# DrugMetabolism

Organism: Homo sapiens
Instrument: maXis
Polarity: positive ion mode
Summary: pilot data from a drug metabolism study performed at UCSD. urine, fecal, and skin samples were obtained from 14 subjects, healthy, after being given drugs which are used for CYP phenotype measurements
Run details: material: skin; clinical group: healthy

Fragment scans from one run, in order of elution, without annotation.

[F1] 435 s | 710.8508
DOMINANT: 365.136
INTERMEDIATE: 366.138, 367.138, 707.577
MINOR: 108.085, 115.070, 175.130, 233.176, 307.131, 337.100, 360.166, 363.136, 365.082, 476.842, 679.515, 707.458, 708.503, 708.589

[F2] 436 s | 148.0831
DOMINANT: 123.960, 148.085
INTERMEDIATE: 116.968
MINOR: 120.053, 120.936, 133.955, 136.026

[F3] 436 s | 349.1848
DOMINANT: 349.183
MINOR: 89.057, 127.007, 168.975, 233.078, 254.905, 261.166, 272.982, 285.273, 301.100, 305.900, 308.030, 311.154, 322.957, 334.085, 337.015

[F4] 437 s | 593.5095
DOMINANT: 593.512
MINOR: 115.961, 165.088, 170.093, 198.041, 223.133, 237.125, 239.092, 265.147, 310.287, 311.313, 337.117, 355.072, 373.036, 549.511, 590.428, 591.531, 591.563

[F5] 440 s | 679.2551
DOMINANT: 337.104, 365.137
INTERMEDIATE: 338.107, 366.138
MINOR: 158.985, 207.060, 210.111, 267.158, 295.083, 311.300, 367.150, 371.234, 417.362, 573.511, 620.490, 659.652, 661.603, 677.552

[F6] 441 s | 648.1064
DOMINANT: 337.105
INTERMEDIATE: 338.108, 648.104
MINOR: 108.083, 157.100, 177.131, 232.112, 262.135, 305.039, 313.270, 330.181, 348.201, 363.909, 366.921, 393.208, 435.314, 481.102, 609.061

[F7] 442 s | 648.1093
DOMINANT: 337.105
INTERMEDIATE: 338.109, 648.104
MINOR: 97.061, 115.960, 117.086, 155.078, 187.018, 217.094, 223.061, 231.937, 237.085, 247.026, 273.186, 292.221, 339.114, 351.730, 555.183

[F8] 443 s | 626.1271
DOMINANT: 623.031
INTERMEDIATE: 622.030, 624.032
MINOR: 243.946, 245.936, 246.921, 247.932, 250.907, 267.942, 269.935, 289.943, 332.956, 393.971, 394.981, 413.977, 475.997, 541.003, 559.020

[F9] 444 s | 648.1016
DOMINANT: 337.106
INTERMEDIATE: 338.109, 648.106
MINOR: 213.116, 232.121, 245.174, 296.010, 315.117, 324.301, 336.955, 337.172, 339.109, 341.014, 357.704, 366.139, 373.935, 445.091, 645.776

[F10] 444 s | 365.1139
DOMINANT: 98.978, 123.070, 128.981, 169.971, 181.087, 212.085, 223.095, 235.042, 239.083, 243.098, 244.117, 250.856, 303.082, 305.891, 324.119, 335.121, 347.163, 363.176

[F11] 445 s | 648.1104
DOMINANT: 337.104
INTERMEDIATE: 648.108
MINOR: 97.056, 122.999, 193.772, 205.159, 213.790, 215.179, 282.275, 305.111, 305.910, 337.174, 338.112, 339.073, 342.718, 514.364, 539.701, 644.596

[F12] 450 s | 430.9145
DOMINANT: 226.951
INTERMEDIATE: 90.970, 158.964
MINOR: 125.114, 137.105, 190.902, 227.957, 299.075, 311.327, 324.021, 362.933, 363.187, 366.086, 383.147, 399.783, 428.152, 429.141, 429.208

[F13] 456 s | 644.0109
DOMINANT: 644.010
INTERMEDIATE: 583.173
MINOR: 287.894, 390.766, 394.753, 397.740, 408.320, 455.050, 472.199, 496.751, 515.676, 549.859, 570.707, 577.717, 588.154, 600.534, 622.318, 633.043

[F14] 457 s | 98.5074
DOMINANT: 87.000
INTERMEDIATE: 90.942, 96.005
MINOR: 77.992, 85.999, 97.005
